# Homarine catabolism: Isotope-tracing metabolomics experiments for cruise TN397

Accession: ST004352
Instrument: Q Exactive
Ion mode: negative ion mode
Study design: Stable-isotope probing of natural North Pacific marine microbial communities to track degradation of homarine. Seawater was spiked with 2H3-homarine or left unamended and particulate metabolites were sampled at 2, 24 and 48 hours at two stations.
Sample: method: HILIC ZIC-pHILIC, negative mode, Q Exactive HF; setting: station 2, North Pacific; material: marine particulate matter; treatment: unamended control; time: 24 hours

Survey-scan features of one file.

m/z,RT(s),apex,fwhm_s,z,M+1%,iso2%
222.9698,319,4.8e4,15,-,-,-
157.0114,320,5.8e4,6,-,-,-
61.0271,321,1.1e5,12,-,-,-
293.1764,321,7.8e4,91,-,-,-
139.0616,321,5.4e4,47,-,-,-
170.0466,321,5.0e4,11,-,-,-
147.0304,322,8.8e4,11,-,-,-
227.0803,323,5.0e4,16,-,-,-
85.0284,324,2.9e5,73,-,-,-
99.0553,324,8.4e4,19,-,-,-
306.0693,324,6.2e4,15,-,-,-
188.0574,325,1.1e5,57,-,-,-
126.0299,325,7.3e4,25,-,-,-
191.0571,325,5.6e4,24,-,-,-
117.0197,326,1.2e5,21,-,-,-
75.0076,327,4.9e5,154,-,-,-
148.0702,327,4.9e4,25,-,-,-
61.0017,328,2.1e5,5,-,-,-
79.9562,328,1.9e5,41,-,-,-
61.0363,328,1.1e5,54,-,-,-
82.9599,328,6.4e4,15,-,-,-
242.1047,328,5.2e4,5,-,-,-
78.9178,328,5.0e4,15,-,-,-
137.9397,329,3.0e5,247,-,-,-
268.9465,329,9.1e4,13,-,-,-
112.0142,329,5.9e4,39,-,-,-
78.9657,329,5.5e4,15,-,-,-
198.0783,331,2.2e5,72,-,-,-
164.0459,331,1.0e5,33,-,-,-
117.0448,331,8.6e4,87,-,-,-
101.0346,331,5.9e4,29,-,-,-
171.1384,331,5.6e4,77,-,-,-
199.0621,331,5.2e4,9,-,-,-
133.0592,332,1.3e5,13,-,-,-
115.0292,332,9.9e4,24,-,-,-
180.0774,332,4.9e4,35,-,-,-
107.0370,333,1.8e5,18,-,-,-
146.0464,333,1.1e5,20,-,-,-
183.0672,333,1.1e5,50,-,-,-
143.0354,333,9.9e4,8,-,-,-
193.0728,333,8.4e4,56,-,-,-
211.0736,333,7.6e4,36,-,-,-
137.0541,333,7.5e4,10,-,-,-
215.1047,333,7.1e4,27,-,-,-
134.0544,333,6.7e4,31,-,-,-
230.1048,333,6.7e4,36,-,-,-
100.0030,333,6.7e4,16,-,-,-
243.1000,333,6.7e4,23,-,-,-
119.0479,333,5.7e4,28,-,-,-
172.0704,333,4.9e4,5,-,-,-
235.1214,334,1.0e5,25,-,-,-
61.0268,334,8.7e4,21,-,-,-
97.0033,334,8.4e4,5,-,-,-
227.1051,334,7.4e4,19,-,-,-
126.0664,334,6.9e4,5,-,-,-
201.0891,334,6.4e4,49,-,-,-
107.0604,334,6.3e4,4,-,-,-
109.9409,334,6.1e4,18,-,-,-
164.0652,334,5.7e4,35,-,-,-
103.0291,334,5.3e4,29,-,-,-
125.0541,334,5.0e4,9,-,-,-
207.0660,334,5.0e4,6,-,-,-
96.0444,334,7.8e4,64,-,-,-
116.9335,334,6.2e4,56,-,-,-
221.1546,334,6.1e4,15,-,-,-
132.0387,334,5.0e4,20,-,-,-
84.0080,335,2.3e5,266,-,-,-
176.0824,335,8.5e4,16,-,-,-
176.0573,335,7.0e4,63,-,-,-
66.0166,335,6.3e4,7,-,-,-
129.0548,336,6.7e4,17,-,-,-
311.1693,336,6.1e4,17,-,-,-
158.0547,336,5.0e4,18,-,-,-
96.0193,338,6.2e4,38,-,-,-
152.0822,338,4.8e4,21,-,-,-
134.0715,339,3.2e5,42,-,-,-
109.0509,339,1.1e5,18,-,-,-
93.0277,339,8.2e4,52,-,-,-
176.0937,339,6.4e4,13,-,-,-
134.0462,340,2.1e5,11,-,-,-
248.7663,340,6.1e4,16,-,-,-
132.0194,340,6.1e4,51,-,-,-
129.0297,340,5.0e4,12,-,-,-
172.0703,340,4.9e4,5,-,-,-
249.1781,341,5.2e4,12,-,-,-
199.1700,341,5.2e4,7,-,-,-
146.0715,343,3.4e5,54,-,-,-
134.0714,343,3.0e5,12,-,-,-
134.0589,343,1.1e5,11,-,-,-
105.9825,343,8.4e4,9,-,-,-
170.0466,343,7.5e4,7,-,-,-
83.0433,343,7.1e4,18,-,-,-
137.0711,343,6.4e4,55,-,-,-
224.0940,343,5.6e4,6,-,-,-
189.0890,343,5.3e4,15,-,-,-
61.0174,344,5.4e5,14,-,-,-
61.0032,344,1.6e5,19,-,-,-
268.9464,346,7.3e4,16,-,-,-
147.0556,346,6.3e4,13,-,-,-
95.9791,347,5.5e5,143,-,-,-
149.0541,347,5.5e4,28,-,-,-
214.0802,348,7.5e4,28,-,-,-
306.0695,348,7.3e4,10,-,-,-
139.9372,348,6.5e4,42,-,-,-
117.0196,349,7.6e4,7,-,-,-
218.1046,349,6.3e4,12,-,-,-
99.0553,349,6.1e4,20,-,-,-
109.9410,349,5.8e4,7,-,-,-
158.0353,349,5.5e4,21,-,-,-
89.0134,350,2.2e5,16,-,-,-
68.0243,350,8.7e4,16,-,-,-
224.0940,350,5.4e4,6,-,-,-
126.0299,351,6.3e4,19,-,-,-
180.0775,351,5.3e4,11,-,-,-
114.0186,352,1.3e5,31,-,-,-
78.9178,352,4.7e4,16,-,-,-
140.9854,353,6.7e4,11,-,-,-
61.0097,354,6.8e4,22,-,-,-
61.0431,354,6.1e4,8,-,-,-
61.0105,354,5.2e4,6,-,-,-
76.9869,356,5.0e5,4,-,-,-
160.0621,357,1.4e5,5,-,-,-
119.0353,357,9.8e4,62,-,-,-
157.0115,357,5.0e4,14,-,-,-
148.0620,358,1.7e5,4,-,-,-
161.0462,358,1.6e5,13,-,-,-
61.0030,358,1.6e5,10,-,-,-
117.0196,358,9.1e4,5,-,-,-
147.0556,358,5.7e4,14,-,-,-
148.0702,358,5.1e4,17,-,-,-
205.1595,358,1.6e5,145,-,-,-
101.0233,358,9.7e4,49,-,-,-
159.0305,358,7.4e4,13,-,-,-
82.9598,358,6.6e4,29,-,-,-
199.1701,358,6.0e4,32,-,-,-
248.7668,358,5.1e4,4,-,-,-
152.0380,359,2.5e5,17,-,-,-
93.9719,359,9.3e4,19,-,-,-
239.1401,359,7.9e4,97,-,-,-
61.0174,360,5.0e5,5,-,-,-
115.0058,360,5.0e4,21,-,-,-
189.0890,361,5.4e4,19,-,-,-
131.0435,363,6.9e4,13,-,-,-
152.0016,364,1.2e5,51,-,-,-
61.0359,364,1.1e5,11,-,-,-
214.0798,364,4.8e4,5,-,-,-
116.0343,364,4.7e4,23,-,-,-
90.0266,365,1.2e5,18,-,-,-
154.0866,365,1.2e5,116,-,-,-
214.0389,365,9.0e4,18,-,-,-
336.3278,365,8.9e4,71,-,-,-
227.2018,365,4.9e4,6,-,-,-
132.0194,366,6.2e4,16,-,-,-
123.0303,366,6.0e4,28,-,-,-
108.0448,366,5.8e4,14,-,-,-
164.0572,366,5.7e4,5,-,-,-
141.0297,366,5.6e4,12,-,-,-
243.1001,366,5.6e4,24,-,-,-
119.0479,366,4.8e4,11,-,-,-
77.9685,367,6.9e4,97,-,-,-
61.0430,367,5.9e4,9,-,-,-
61.0095,367,5.2e4,13,-,-,-
91.0389,367,4.6e5,11,-,-,-
129.0548,369,5.3e4,6,-,-,-
473.2834,372,5.6e4,9,-,-,-
91.0389,373,3.3e5,7,-,-,-
221.1546,374,6.5e4,37,-,-,-
248.7664,375,6.8e4,29,-,-,-
196.0625,375,6.7e4,5,-,-,-
93.0196,375,5.3e4,17,-,-,-
101.0597,376,1.8e5,143,-,-,-
143.0355,376,5.4e4,16,-,-,-
94.9307,376,5.1e4,10,-,-,-
157.0115,377,5.0e4,7,-,-,-
80.0109,377,4.9e4,15,-,-,-
237.1245,378,4.0e5,266,-,-,-
172.0068,378,2.2e5,17,-,-,-
61.0020,378,2.2e5,15,-,-,-
136.0395,379,4.0e5,22,-,-,-
61.0041,379,1.3e5,16,-,-,-
213.0736,379,7.7e4,19,-,-,-
158.0546,379,5.3e4,7,-,-,-
159.0305,379,5.2e4,10,-,-,-
164.0653,379,4.9e4,13,-,-,-
122.0238,380,4.8e4,16,-,-,-
61.9982,384,1.3e5,43,-,-,-
61.0269,385,9.1e4,15,-,-,-
96.0556,387,5.9e5,9,-,-,-
134.0714,387,5.8e5,5,-,-,-
138.0664,387,5.7e5,6,-,-,-
149.0461,387,5.2e5,4,-,-,-
111.0190,387,5.2e5,20,-,-,-
93.0083,387,5.0e5,8,-,-,-
177.0777,387,4.9e5,6,-,-,-
69.0082,387,4.8e5,4,-,-,-
162.0666,387,4.7e5,6,-,-,-
179.0569,387,4.6e5,6,-,-,-
98.0237,387,4.6e5,7,-,-,-
84.0192,387,4.2e5,6,-,-,-
200.0938,387,4.1e5,4,-,-,-
